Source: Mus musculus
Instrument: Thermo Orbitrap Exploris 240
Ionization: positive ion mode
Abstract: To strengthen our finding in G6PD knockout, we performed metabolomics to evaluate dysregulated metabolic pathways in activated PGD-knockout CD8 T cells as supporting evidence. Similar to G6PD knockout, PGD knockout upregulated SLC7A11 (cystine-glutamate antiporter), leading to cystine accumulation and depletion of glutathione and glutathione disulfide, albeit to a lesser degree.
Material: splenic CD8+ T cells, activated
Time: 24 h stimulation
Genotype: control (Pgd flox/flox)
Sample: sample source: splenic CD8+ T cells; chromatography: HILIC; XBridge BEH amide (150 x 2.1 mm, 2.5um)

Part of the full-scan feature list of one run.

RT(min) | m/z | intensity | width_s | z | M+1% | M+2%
2.37 | 421.366 | 1.5e5 | 5 | - | - | -
2.37 | 344.316 | 1.5e5 | 6 | - | - | -
2.37 | 452.483 | 1.5e5 | 7 | - | - | -
2.37 | 358.332 | 1.4e5 | 6 | - | - | -
2.37 | 353.342 | 1.3e5 | 5 | - | - | -
2.37 | 262.172 | 1.3e5 | 10 | - | - | -
2.37 | 491.444 | 1.2e5 | 6 | - | - | -
2.37 | 530.377 | 1.2e5 | 4 | - | - | -
2.37 | 505.447 | 1.1e5 | 5 | - | - | -
2.37 | 405.264 | 1.1e5 | 4 | - | - | -
2.37 | 410.436 | 1.1e5 | 6 | - | - | -
2.37 | 502.343 | 1.1e5 | 7 | - | - | -
2.37 | 413.447 | 1.1e5 | 4 | - | - | -
2.37 | 474.312 | 1.0e5 | 4 | - | - | -
2.37 | 515.329 | 9.9e4 | 4 | - | - | -
2.37 | 398.399 | 9.7e4 | 5 | - | - | -
2.37 | 660.558 | 9.0e4 | 7 | - | - | -
2.37 | 662.573 | 8.4e4 | 8 | - | - | -
2.37 | 595.138 | 8.3e4 | 4 | - | - | -
2.37 | 713.424 | 8.2e4 | 5 | - | - | -
2.37 | 332.332 | 7.7e4 | 4 | - | - | -
2.37 | 523.470 | 7.5e4 | 4 | - | - | -
2.37 | 426.395 | 7.5e4 | 4 | - | - | -
2.37 | 414.373 | 7.4e4 | 4 | - | - | -
2.37 | 524.541 | 7.2e4 | 4 | - | - | -
2.37 | 442.405 | 7.0e4 | 10 | - | - | -
2.37 | 607.392 | 6.4e4 | 9 | - | - | -
2.38 | 370.332 | 4.1e5 | 6 | 1 | 24 | -
2.38 | 385.416 | 3.6e5 | 5 | - | - | -
2.38 | 463.449 | 2.8e5 | 7 | 1 | 25 | -
2.38 | 519.139 | 2.8e5 | 7 | 1 | 43 | 27
2.38 | 446.400 | 2.7e5 | 6 | - | - | -
2.38 | 285.242 | 2.6e5 | 5 | - | - | -
2.38 | 484.255 | 2.5e5 | 5 | - | - | -
2.38 | 423.381 | 2.2e5 | 6 | - | - | -
2.38 | 450.322 | 2.0e5 | 6 | - | - | -
2.38 | 480.368 | 2.0e5 | 7 | - | - | -
2.38 | 371.400 | 1.8e5 | 5 | - | - | -
2.38 | 323.292 | 1.7e5 | 5 | - | - | -
2.38 | 448.291 | 1.4e5 | 6 | - | - | -
2.38 | 512.286 | 1.3e5 | 6 | - | - | -
2.38 | 356.317 | 1.3e5 | 8 | - | - | -
2.38 | 647.460 | 1.2e5 | 10 | - | - | -
2.38 | 412.379 | 1.1e5 | 8 | - | - | -
2.38 | 360.326 | 1.0e5 | 5 | - | - | -
2.38 | 318.316 | 1.0e5 | 5 | - | - | -
2.38 | 409.180 | 1.0e5 | 9 | - | - | -
2.38 | 281.247 | 9.6e4 | 9 | - | - | -
2.38 | 457.287 | 9.5e4 | 4 | - | - | -
2.38 | 468.442 | 7.5e4 | 5 | - | - | -
2.38 | 663.426 | 7.5e4 | 9 | - | - | -
2.38 | 384.384 | 6.6e4 | 5 | - | - | -
2.38 | 352.358 | 6.2e4 | 4 | - | - | -
2.38 | 241.074 | 6.2e4 | 6 | - | - | -
2.40 | 506.455 | 5.2e5 | 6 | 1 | 28 | -
2.40 | 274.217 | 3.9e5 | 6 | - | - | -
2.40 | 311.295 | 2.6e5 | 6 | - | - | -
2.40 | 504.390 | 2.5e5 | 6 | - | - | -
2.40 | 368.353 | 2.2e5 | 6 | - | - | -
2.40 | 441.322 | 2.2e5 | 6 | - | - | -
2.40 | 370.368 | 1.9e5 | 7 | - | - | -
2.40 | 205.086 | 1.9e5 | 5 | - | - | -
2.40 | 440.410 | 1.7e5 | 8 | - | - | -
2.40 | 382.369 | 1.5e5 | 6 | - | - | -
2.40 | 127.112 | 1.5e5 | 17 | - | - | -
2.40 | 407.280 | 1.2e5 | 4 | - | - | -
2.40 | 290.284 | 1.2e5 | 5 | - | - | -
2.40 | 304.300 | 1.1e5 | 4 | - | - | -
2.40 | 439.426 | 1.1e5 | 8 | - | - | -
2.40 | 521.119 | 9.7e4 | 5 | - | - | -
2.40 | 311.258 | 9.0e4 | 7 | - | - | -
2.40 | 364.358 | 8.9e4 | 6 | - | - | -
2.40 | 334.297 | 7.9e4 | 4 | - | - | -
2.40 | 406.295 | 6.7e4 | 6 | - | - | -
2.40 | 385.347 | 5.8e4 | 9 | - | - | -
2.42 | 269.248 | 6.5e5 | 5 | - | - | -
2.42 | 381.316 | 4.4e5 | 6 | 1 | 24 | -
2.42 | 452.338 | 4.1e5 | 6 | 1 | 25 | -
2.42 | 298.082 | 3.4e5 | 6 | - | - | -
2.42 | 262.253 | 2.8e5 | 6 | - | - | -
2.42 | 357.384 | 2.8e5 | 6 | - | - | -
2.42 | 324.217 | 2.4e5 | 5 | - | - | -
2.42 | 442.259 | 2.3e5 | 6 | 1 | 24 | -
2.42 | 299.079 | 2.3e5 | 6 | - | - | -
2.42 | 602.352 | 2.0e5 | 6 | 1 | 38 | -
2.42 | 250.180 | 2.0e5 | 5 | - | - | -
2.42 | 342.300 | 1.6e5 | 8 | - | - | -
2.42 | 305.247 | 1.6e5 | 6 | - | - | -
2.42 | 350.306 | 1.5e5 | 6 | - | - | -
2.42 | 343.368 | 1.4e5 | 5 | - | - | -
2.42 | 271.227 | 1.3e5 | 5 | - | - | -
2.42 | 340.322 | 1.3e5 | 6 | - | - | -
2.42 | 324.326 | 1.2e5 | 7 | - | - | -
2.42 | 224.063 | 1.2e5 | 8 | - | - | -
2.42 | 329.154 | 1.2e5 | 5 | - | - | -
2.42 | 463.378 | 1.1e5 | 9 | - | - | -
2.42 | 276.268 | 1.1e5 | 5 | - | - | -
2.42 | 274.253 | 1.1e5 | 5 | - | - | -
2.42 | 335.107 | 1.0e5 | 4 | - | - | -
2.42 | 466.317 | 9.7e4 | 4 | - | - | -
2.42 | 584.188 | 9.6e4 | 4 | - | - | -
2.42 | 383.331 | 9.1e4 | 9 | - | - | -
2.42 | 225.060 | 8.4e4 | 6 | - | - | -
2.42 | 345.185 | 6.0e4 | 4 | - | - | -
2.42 | 279.232 | 4.5e4 | 6 | - | - | -
2.43 | 206.190 | 5.8e5 | 6 | - | - | -
2.43 | 314.233 | 5.8e5 | 5 | - | - | -
2.43 | 478.236 | 3.6e5 | 6 | 1 | 30 | 29
2.43 | 286.253 | 3.6e5 | 8 | 1 | 17 | -
2.43 | 369.352 | 3.6e5 | 6 | 1 | 26 | -
2.43 | 314.306 | 2.5e5 | 6 | - | - | -
2.43 | 384.348 | 2.2e5 | 9 | - | - | -
2.43 | 342.337 | 2.2e5 | 8 | - | - | -
2.43 | 281.051 | 2.2e5 | 8 | - | - | -
2.43 | 433.178 | 2.1e5 | 6 | - | - | -
2.43 | 342.264 | 1.8e5 | 5 | - | - | -
2.43 | 354.337 | 1.7e5 | 9 | - | - | -
2.43 | 255.231 | 1.5e5 | 6 | - | - | -
2.43 | 406.353 | 1.4e5 | 4 | - | - | -
2.43 | 482.382 | 1.3e5 | 5 | - | - | -
2.43 | 579.107 | 1.1e5 | 8 | 1 | 51 | -
2.43 | 510.169 | 1.1e5 | 4 | - | - | -
2.43 | 328.285 | 1.0e5 | 10 | - | - | -
2.43 | 350.292 | 1.0e5 | 5 | - | - | -
2.43 | 314.269 | 9.8e4 | 11 | - | - | -
2.43 | 660.186 | 9.1e4 | 6 | - | - | -
2.43 | 411.395 | 8.7e4 | 7 | - | - | -
2.43 | 403.248 | 8.5e4 | 4 | - | - | -
2.43 | 462.416 | 8.5e4 | 6 | - | - | -
2.43 | 447.101 | 8.0e4 | 4 | - | - | -
2.43 | 472.340 | 8.0e4 | 4 | - | - | -
2.43 | 248.237 | 7.9e4 | 4 | - | - | -
2.43 | 383.400 | 7.4e4 | 4 | - | - | -
2.43 | 241.216 | 6.7e4 | 6 | - | - | -
2.43 | 326.270 | 6.1e4 | 6 | - | - | -
2.43 | 380.352 | 5.3e4 | 4 | - | - | -
2.45 | 266.284 | 6.9e5 | 5 | 1 | 10 | -
2.45 | 399.251 | 6.5e5 | 5 | 1 | 14 | -
2.45 | 253.180 | 6.4e5 | 6 | - | - | -
2.45 | 310.311 | 5.5e5 | 6 | 1 | 15 | -
2.45 | 296.295 | 3.9e5 | 7 | 1 | 17 | -
2.45 | 434.385 | 2.9e5 | 6 | 1 | 20 | -
2.45 | 197.117 | 1.9e5 | 6 | - | - | -
2.45 | 429.089 | 1.7e5 | 6 | - | - | -
2.45 | 227.127 | 1.7e5 | 5 | - | - | -
2.45 | 234.221 | 1.7e5 | 6 | - | - | -
2.45 | 348.348 | 1.6e5 | 6 | - | - | -
2.45 | 506.442 | 1.5e5 | 6 | - | - | -
2.45 | 505.087 | 1.5e5 | 8 | 1 | 37 | -
2.45 | 232.136 | 1.5e5 | 4 | - | - | -
2.45 | 272.258 | 1.5e5 | 5 | - | - | -
2.45 | 377.046 | 1.3e5 | 7 | - | - | -
2.45 | 518.494 | 1.1e5 | 5 | - | - | -
2.45 | 488.265 | 1.1e5 | 5 | - | - | -
2.45 | 329.353 | 1.0e5 | 5 | - | - | -
2.45 | 326.306 | 9.5e4 | 8 | - | - | -
2.45 | 458.255 | 9.5e4 | 10 | - | - | -
2.45 | 283.227 | 9.3e4 | 7 | - | - | -
2.45 | 520.509 | 7.8e4 | 7 | - | - | -
2.45 | 309.278 | 7.0e4 | 5 | - | - | -
2.45 | 191.179 | 6.6e4 | 4 | - | - | -
2.45 | 267.232 | 6.6e4 | 7 | - | - | -
2.45 | 408.311 | 6.4e4 | 7 | - | - | -
2.45 | 265.216 | 4.8e4 | 4 | - | - | -
2.47 | 401.342 | 5.5e5 | 5 | 1 | 26 | -
2.47 | 209.154 | 5.0e5 | 5 | - | - | -
2.47 | 478.411 | 4.8e5 | 8 | 1 | 28 | -
2.47 | 238.253 | 4.6e5 | 5 | - | - | -
2.47 | 334.332 | 2.2e5 | 7 | - | - | -
2.47 | 251.164 | 2.1e5 | 11 | - | - | -
2.47 | 268.263 | 2.1e5 | 6 | - | - | -
2.47 | 283.263 | 2.0e5 | 10 | - | - | -
2.47 | 213.184 | 1.9e5 | 5 | - | - | -
2.47 | 255.195 | 1.8e5 | 7 | - | - | -
2.47 | 312.290 | 1.8e5 | 7 | - | - | -
2.47 | 246.221 | 1.6e5 | 6 | - | - | -
2.47 | 220.145 | 1.3e5 | 4 | - | - | -
2.47 | 461.384 | 1.2e5 | 4 | - | - | -
2.47 | 182.154 | 1.2e5 | 4 | - | - | -
2.47 | 300.253 | 1.0e5 | 10 | - | - | -
2.47 | 382.296 | 9.3e4 | 6 | - | - | -
2.47 | 444.275 | 9.0e4 | 5 | - | - | -
2.47 | 308.168 | 8.5e4 | 4 | - | - | -
2.47 | 586.167 | 7.8e4 | 7 | - | - | -
2.47 | 295.227 | 7.0e4 | 9 | - | - | -
2.47 | 228.232 | 6.8e4 | 5 | - | - | -
2.47 | 157.086 | 5.3e4 | 4 | - | - | -
2.47 | 237.185 | 4.9e4 | 6 | - | - | -
2.48 | 330.228 | 6.6e5 | 6 | 1 | 12 | -
2.48 | 522.437 | 5.3e5 | 8 | 1 | 28 | -
2.48 | 256.263 | 5.1e5 | 5 | - | - | -
2.48 | 669.205 | 5.0e5 | 5 | 1 | 32 | -
2.48 | 392.374 | 4.5e5 | 7 | 1 | 16 | -
2.48 | 433.353 | 4.2e5 | 5 | - | - | -
2.48 | 282.279 | 3.4e5 | 7 | - | - | -
2.48 | 258.221 | 3.3e5 | 7 | - | - | -
2.48 | 291.116 | 2.2e5 | 6 | - | - | -
2.48 | 242.247 | 2.0e5 | 5 | - | - | -
2.48 | 352.321 | 1.6e5 | 5 | - | - | -
2.48 | 245.128 | 1.5e5 | 8 | - | - | -
